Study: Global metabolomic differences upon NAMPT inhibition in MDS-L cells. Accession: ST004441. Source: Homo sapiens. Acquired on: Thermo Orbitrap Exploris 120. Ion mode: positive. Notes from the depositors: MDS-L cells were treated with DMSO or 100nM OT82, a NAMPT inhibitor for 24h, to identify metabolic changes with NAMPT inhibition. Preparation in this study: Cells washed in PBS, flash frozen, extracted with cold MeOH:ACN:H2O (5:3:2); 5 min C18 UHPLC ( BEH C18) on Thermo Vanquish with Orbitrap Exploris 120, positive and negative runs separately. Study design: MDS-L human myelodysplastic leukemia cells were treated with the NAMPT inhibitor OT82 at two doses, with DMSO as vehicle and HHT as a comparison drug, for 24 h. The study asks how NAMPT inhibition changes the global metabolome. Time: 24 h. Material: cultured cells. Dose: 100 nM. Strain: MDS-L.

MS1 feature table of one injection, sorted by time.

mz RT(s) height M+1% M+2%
91.505 1 3.3e5 - -
166.086 2 3.0e4 - -
70.013 2 4.1e5 - -
119.029 2 1.4e5 - -
112.520 2 9.0e4 - -
288.891 2 4.0e4 - -
179.064 2 3.8e4 - -
593.158 2 3.2e4 - -
183.982 3 5.8e4 - -
114.961 3 4.5e4 - -
200.996 3 1.3e5 - -
77.500 3 6.5e4 - -
106.021 3 5.0e4 - -
249.957 3 4.3e4 - -
98.523 3 3.9e4 - -
195.993 3 3.7e5 - -
138.480 3 2.0e5 - -
161.970 3 1.5e5 - -
105.016 3 1.5e5 - -
285.894 3 1.5e5 - -
339.860 3 6.2e4 - -
96.011 3 5.4e4 - -
184.989 3 4.6e4 - -
155.967 3 3.9e4 - -
161.494 3 3.1e4 - -
167.999 3 3.5e5 - -
154.967 3 3.0e5 - -
140.962 3 1.9e5 - -
133.975 3 8.9e4 - -
163.984 3 6.6e4 - -
69.495 3 6.4e4 - -
191.001 3 6.1e4 - -
127.972 3 4.8e4 - -
123.964 3 4.2e4 - -
154.979 3 4.0e4 - -
277.905 3 3.3e4 - -
187.983 3 3.1e4 - -
158.974 3 3.1e4 - -
149.988 4 1.3e5 - -
78.999 4 1.2e5 - -
235.960 4 6.6e4 - -
67.996 4 6.1e4 - -
94.012 4 4.9e4 - -
318.792 4 4.5e4 - -
142.956 4 3.5e4 - -
305.899 4 3.2e5 - -
112.967 4 1.8e5 - -
119.029 4 1.6e5 - -
181.988 4 1.4e5 - -
178.991 4 1.2e5 - -
113.029 4 9.0e4 - -
193.989 4 6.2e4 - -
303.904 4 5.7e4 - -
300.921 4 4.0e4 - -
359.819 4 3.6e4 - -
84.960 4 3.5e4 - -
221.985 4 3.4e4 - -
153.993 4 3.2e4 - -
89.008 4 4.2e5 - -
91.505 4 3.6e5 - -
105.520 4 3.5e5 - -
328.915 4 2.5e5 - -
161.970 4 1.6e5 - -
140.996 4 1.6e5 - -
97.969 4 1.4e5 - -
98.016 4 1.4e5 - -
87.506 4 1.2e5 - -
170.488 4 1.0e5 30 -
160.964 4 7.0e4 - -
246.862 4 6.7e4 - -
318.908 4 5.9e4 - -
92.006 4 5.4e4 - -
290.887 4 5.1e4 - -
132.978 4 4.7e4 - -
213.946 4 4.7e4 - -
173.978 4 4.4e4 - -
91.024 4 4.2e4 - -
172.018 4 3.8e4 - -
120.027 4 3.3e4 - -
90.007 5 4.8e5 - -
143.959 5 2.0e5 - -
107.517 5 1.4e5 - -
264.873 5 1.2e5 - -
181.996 5 1.0e5 - -
168.999 5 4.0e4 - -
117.538 5 3.3e4 - -
89.011 5 1.1e5 - -
289.889 5 6.8e4 - -
184.989 5 4.7e4 - -
106.022 5 4.4e4 - -
118.943 5 4.0e4 - -
197.985 5 3.6e4 - -
142.978 5 3.5e4 - -
222.112 5 3.1e4 - -
188.000 5 1.4e5 - -
182.962 5 1.3e5 - -
113.029 5 9.3e4 - -
286.892 5 6.7e4 - -
336.803 5 5.8e4 - -
72.937 5 5.1e4 - -
282.883 5 3.4e4 - -
66.491 5 3.4e4 - -
161.973 5 3.4e4 - -
80.050 5 3.4e4 - -
272.902 5 3.1e4 - -
179.991 5 2.9e4 - -
115.964 5 3.8e5 - -
78.999 5 1.1e5 - -
201.973 5 6.3e4 - -
224.989 5 5.9e4 - -
117.982 5 3.9e4 - -
97.534 5 3.3e4 - -
100.014 6 3.4e5 - -
127.979 6 6.1e4 - -
136.076 6 3.7e4 - -
326.920 6 3.5e4 - -
320.884 6 3.5e4 - -
110.009 6 3.1e4 - -
170.985 6 6.3e4 - -
94.546 6 3.5e4 - -
255.939 6 3.3e4 - -
156.991 6 2.2e5 - -
113.029 6 7.2e4 - -
109.524 6 5.8e4 - -
156.066 6 4.2e4 - -
224.465 6 4.1e4 - -
120.027 6 3.7e4 - -
160.097 6 3.2e4 - -
161.969 7 1.5e5 - -
91.028 7 1.3e5 - -
224.992 7 3.8e4 - -
133.050 7 3.7e4 - -
190.993 7 3.5e4 - -
119.029 7 1.1e5 - -
87.506 7 5.7e4 - -
249.939 7 4.2e4 - -
74.531 7 4.0e4 - -
97.010 7 3.2e4 - -
224.128 7 2.9e4 - -
140.070 7 3.1e4 - -
74.096 7 3.4e5 - -
78.999 7 8.8e4 - -
166.086 7 3.2e4 - -
167.977 8 3.2e4 - -
156.991 8 2.1e5 - -
106.022 8 4.2e4 - -
115.050 8 3.3e4 - -
269.248 8 3.2e4 - -
97.992 8 3.0e4 - -
161.970 8 1.7e5 - -
159.065 8 3.9e4 - -
99.081 8 3.1e4 - -
122.019 8 3.1e4 - -
173.080 8 3.1e4 - -
154.050 8 3.0e4 - -
78.999 9 1.1e5 - -
133.975 9 8.6e4 - -
217.034 9 3.8e4 - -
117.028 9 3.0e4 - -
106.022 9 2.9e4 - -
101.012 9 1.3e5 - -
179.064 9 3.4e4 - -
108.518 9 1.9e5 - -
186.131 9 3.5e4 - -
98.501 9 3.0e4 - -
119.029 10 1.1e5 - -
231.916 10 4.7e4 - -
271.894 10 3.8e4 - -
174.957 10 3.7e4 - -
173.081 10 3.0e4 - -
100.014 10 3.1e5 - -
177.477 10 3.6e4 - -
143.070 10 3.6e4 - -
120.027 10 3.5e4 - -
186.981 10 2.9e5 - -
137.964 10 3.3e4 - -
273.892 10 7.4e4 - -
119.029 11 1.2e5 - -
78.500 11 4.2e4 - -
173.080 11 3.4e4 - -
134.973 11 3.0e4 - -
261.891 11 3.5e4 - -
187.958 11 3.4e4 - -
252.886 11 3.4e4 - -
283.370 11 3.1e4 - -
165.983 12 9.4e4 - -
114.028 12 3.8e4 - -
127.039 12 4.2e5 - -
117.982 13 3.2e4 - -
113.035 13 3.0e4 - -
261.891 13 2.9e4 - -
78.500 13 4.2e4 - -
143.959 14 1.2e5 - -
96.045 14 3.9e4 - -
140.070 14 3.4e4 - -
78.500 14 4.3e4 - -
86.060 14 3.1e4 - -
100.014 15 3.0e5 - -
113.029 15 4.4e4 - -
115.964 15 2.6e5 - -
87.506 15 5.7e4 - -
85.029 15 3.8e4 - -
119.029 15 9.2e4 - -
113.029 15 5.1e4 - -
191.001 15 3.8e4 - -
248.901 16 3.8e4 - -
127.979 16 3.1e4 - -
112.520 16 6.9e4 - -
94.012 16 3.2e4 - -
143.959 16 1.3e5 - -
131.082 16 3.5e4 - -
193.989 16 3.3e4 - -
79.520 16 3.7e4 - -
161.970 17 1.2e5 - -
252.886 17 4.2e4 - -
120.027 17 3.0e4 - -
143.959 17 1.2e5 - -
157.086 18 3.2e4 - -
70.013 18 4.5e5 - -
161.970 18 1.4e5 - -
119.029 19 8.4e4 - -
113.029 19 4.5e4 - -
249.957 19 3.7e4 - -
199.997 19 3.2e4 - -
95.044 19 2.9e4 - -
101.011 19 9.0e4 - -
114.022 20 3.3e4 - -
154.086 20 2.9e4 - -
98.016 20 7.8e4 - -
78.500 20 4.2e4 - -
173.081 20 3.0e4 - -
299.079 20 3.3e4 - -
93.034 20 2.9e4 - -
143.959 21 1.1e5 - -
254.949 21 6.0e4 - -
112.520 21 5.6e4 - -
133.975 21 5.9e4 - -
187.959 21 3.8e4 - -
101.012 21 1.0e5 14 -
157.086 21 3.2e4 - -
183.102 22 3.5e4 - -
291.378 22 3.1e4 - -
118.086 22 2.6e5 - -
112.520 22 6.7e4 - -
113.029 22 5.9e4 - -
224.128 22 3.0e4 - -
101.011 22 7.8e4 - -
176.950 22 3.6e4 - -
113.035 22 3.2e4 - -
179.493 22 2.9e4 - -
115.964 23 2.2e5 - -
108.518 23 1.5e5 - -
113.029 23 4.9e4 - -
151.075 23 3.4e4 - -
68.993 24 4.7e5 - -
136.076 24 3.2e4 - -
101.011 24 7.6e4 - -
119.536 24 3.0e4 - -
121.966 24 3.4e4 - -
128.107 24 3.0e4 - -
70.013 25 3.9e5 - -
181.995 25 3.4e4 - -
111.044 25 3.1e4 - -
172.097 26 2.9e4 - -
115.964 26 2.1e5 - -
112.519 26 6.3e4 - -
78.500 26 4.0e4 - -
95.044 26 3.2e4 - -
112.520 27 7.0e4 - -
156.991 27 1.2e5 - -
119.029 27 1.1e5 - -
111.044 27 3.1e4 - -
74.060 27 3.0e4 - -
68.993 27 4.6e5 - -
101.011 27 7.7e4 - -
113.029 27 5.5e4 - -
179.493 27 3.3e4 - -
210.933 28 3.2e4 - -
98.016 28 6.9e4 - -
236.939 29 1.4e5 - -
155.107 29 3.4e4 - -
68.993 29 4.4e5 - -
70.013 29 3.8e5 - -
163.940 29 4.7e4 - -
88.503 29 3.5e4 - -
112.520 29 5.7e4 - -
181.995 29 4.1e4 - -
195.968 29 2.9e4 - -
113.030 30 6.7e4 - -
186.993 30 6.4e4 - -
291.378 30 4.0e4 - -
148.958 30 3.1e4 - -
446.120 30 3.0e4 - -
115.075 30 3.8e4 - -
299.258 30 3.1e4 - -
172.996 30 2.9e4 - -
119.029 30 8.5e4 - -
87.506 30 5.8e4 - -
208.944 30 4.0e4 - -
152.071 30 3.5e4 - -
204.967 30 1.0e5 - -
227.983 30 4.1e4 - -
593.158 31 3.7e4 - -
140.070 31 3.5e4 - -
317.900 31 5.7e4 - -
272.894 31 3.6e4 - -
259.402 31 4.7e4 - -
299.889 31 3.7e4 - -
93.034 32 3.0e4 - -
98.016 32 7.4e4 - -
115.964 32 2.1e5 - -
149.956 32 2.0e5 - -
143.959 32 1.1e5 - -
104.542 32 6.5e4 - -
270.887 32 4.8e4 - -
238.928 32 3.9e4 - -
84.960 32 3.4e4 - -
261.891 32 6.0e4 - -
113.029 32 5.2e4 - -
111.044 32 3.8e4 - -
175.977 32 3.7e4 - -
170.469 32 3.0e4 - -
252.886 33 4.2e4 - -
96.515 33 3.3e4 - -
127.039 33 4.6e5 - -
91.028 33 1.3e5 - -
275.889 33 1.3e5 - -
273.891 33 9.9e4 - -
158.081 33 6.9e4 - -
187.959 33 4.6e4 - -
117.935 33 4.1e4 - -
301.887 33 3.9e4 - -
193.989 33 3.7e4 - -
303.884 33 2.4e5 - -
156.966 33 2.2e5 - -
266.884 33 9.7e4 - -
467.801 33 7.1e4 - -
78.500 33 6.2e4 - -
217.003 33 4.5e4 - -
258.886 33 4.0e4 - -
231.916 33 3.9e4 - -
159.965 34 1.3e5 - -
300.645 34 1.2e5 25 -
176.092 34 1.0e5 - -
318.887 34 8.8e4 - -
67.996 34 5.8e4 - -
199.434 34 3.7e4 - -
135.945 34 3.5e4 - -
286.892 34 3.3e4 - -
200.766 34 2.8e5 27 -
263.146 34 2.3e5 - -
83.037 34 2.2e5 - -
98.016 34 1.2e5 - -
197.001 34 7.3e4 - -
141.995 34 6.4e4 - -
308.134 34 5.8e4 - -
118.943 34 4.6e4 - -
299.913 34 4.1e4 - -
519.139 34 3.0e4 - -
99.011 34 4.8e5 - -
109.023 34 4.4e5 - -
305.900 34 3.3e5 - -
142.962 34 3.0e5 17 -
328.916 34 2.1e5 - -
143.959 34 1.3e5 - -
110.519 34 1.3e5 - -
291.640 34 1.2e5 - -
295.871 34 7.1e4 - -
246.862 34 5.6e4 - -
170.985 34 5.2e4 - -
122.964 34 5.1e4 - -
119.536 34 4.9e4 - -
240.449 34 4.6e4 - -
183.982 34 4.4e4 - -
300.921 34 4.2e4 - -
176.950 34 4.2e4 - -
302.896 34 4.1e4 - -
201.991 34 4.0e4 - -
159.113 34 3.9e4 - -
197.985 34 3.6e4 - -
69.495 34 3.5e4 - -
271.894 34 3.3e4 - -
105.520 34 4.2e5 - -
276.897 34 3.1e5 - -
107.020 34 3.0e5 - -
115.964 34 2.7e5 - -
142.959 34 2.3e5 - -
100.014 34 2.3e5 - -
110.520 34 2.3e5 - -
200.000 34 2.1e5 - -
114.967 34 1.6e5 - -
448.291 34 1.5e5 - -
161.970 34 1.5e5 - -
86.006 34 1.4e5 - -
97.969 34 1.4e5 - -
156.991 34 1.3e5 - -
285.894 34 1.3e5 - -
113.030 34 1.2e5 - -
200.996 34 1.1e5 - -
264.873 34 9.4e4 - -
